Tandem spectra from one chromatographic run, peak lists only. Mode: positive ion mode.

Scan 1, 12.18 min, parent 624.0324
477.9895 : 59; 540.0046 : 146; 558.0156 : 53; 622.0291 : 999

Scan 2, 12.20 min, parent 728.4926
166.0931 : 38; 244.2287 : 45; 299.1338 : 45; 300.1880 : 47; 313.2051 : 39
389.2562 : 45; 391.3792 : 43; 411.2662 : 48; 526.2175 : 39; 534.3246 : 40
564.3665 : 51; 725.4109 : 46; 726.9590 : 39; 728.4935 : 999

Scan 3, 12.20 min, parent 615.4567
109.0441 : 103; 318.2098 : 128; 320.1964 : 103; 321.2085 : 105; 335.2171 : 409
337.2278 : 300; 417.7353 : 100; 427.2255 : 117; 504.3436 : 152; 613.3767 : 100
613.4368 : 509; 613.6356 : 190; 613.8781 : 113; 615.4567 : 999

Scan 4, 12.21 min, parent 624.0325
477.9885 : 46; 540.0043 : 120; 558.0168 : 42; 622.0283 : 999

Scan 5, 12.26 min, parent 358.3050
95.0855 : 990; 100.1095 : 651; 121.0999 : 598; 123.1187 : 937; 135.0452 : 785
147.1105 : 589; 156.9836 : 553; 159.1235 : 589; 175.0763 : 598; 180.1368 : 580
187.1078 : 705; 239.1790 : 562; 269.0122 : 553; 358.3064 : 999

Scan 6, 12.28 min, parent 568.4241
133.1017 : 851; 143.0874 : 794; 145.1015 : 761; 147.1177 : 999; 159.1167 : 851
171.1158 : 822; 172.1251 : 658; 175.1481 : 914; 185.1303 : 733; 187.1494 : 674
197.1311 : 994; 211.1443 : 933; 476.3579 : 921; 568.4254 : 662

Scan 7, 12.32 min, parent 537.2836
142.0251 : 49; 187.0621 : 66; 434.2422 : 47; 435.2104 : 63; 437.2743 : 97
438.2938 : 47; 449.2290 : 99; 450.2828 : 48; 507.2771 : 70; 508.2396 : 90
509.2873 : 98; 510.2917 : 94; 535.2684 : 514; 537.2827 : 999

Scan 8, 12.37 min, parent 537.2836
221.1550 : 70; 436.2564 : 67; 437.2675 : 90; 447.2191 : 78; 449.2428 : 65
450.2311 : 104; 477.2634 : 77; 507.2685 : 78; 508.2351 : 114; 508.2655 : 102
509.2960 : 144; 510.2810 : 85; 535.2681 : 599; 537.2834 : 999

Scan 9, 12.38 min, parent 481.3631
109.1024 : 44; 141.0238 : 49; 157.0212 : 54; 162.0865 : 46; 193.8759 : 54
233.0662 : 47; 252.1349 : 43; 290.0786 : 48; 293.2668 : 45; 307.3126 : 46
340.2885 : 46; 344.9818 : 49; 425.3480 : 46; 481.3634 : 999

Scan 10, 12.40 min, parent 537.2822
131.0557 : 53; 339.2173 : 60; 435.2581 : 78; 436.2565 : 56; 438.2714 : 54
449.2406 : 59; 492.2454 : 54; 507.2628 : 56; 508.2529 : 96; 509.2851 : 94
510.2925 : 54; 535.2680 : 725; 535.3817 : 55; 537.2809 : 999

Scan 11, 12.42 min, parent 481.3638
121.0606 : 78; 132.0921 : 86; 140.9766 : 83; 155.0089 : 118; 162.9059 : 78
190.0157 : 95; 191.1772 : 136; 200.0118 : 80; 218.9340 : 81; 320.9413 : 83
336.9667 : 83; 414.0341 : 83; 479.3434 : 80; 481.3633 : 999

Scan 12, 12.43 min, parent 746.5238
117.0907 : 292; 157.1028 : 290; 186.1241 : 458; 233.1729 : 425; 331.2089 : 336
338.3051 : 332; 371.2407 : 294; 389.2498 : 679; 447.2921 : 999; 505.3308 : 401
563.3716 : 745; 564.3796 : 332; 621.4131 : 423; 679.4512 : 453

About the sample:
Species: Homo sapiens
Instrument: maXis
Method: aqueous extract, maXis
Material: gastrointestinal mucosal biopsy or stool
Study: Human dataset
Tags: Human, Gastrointestinal tract
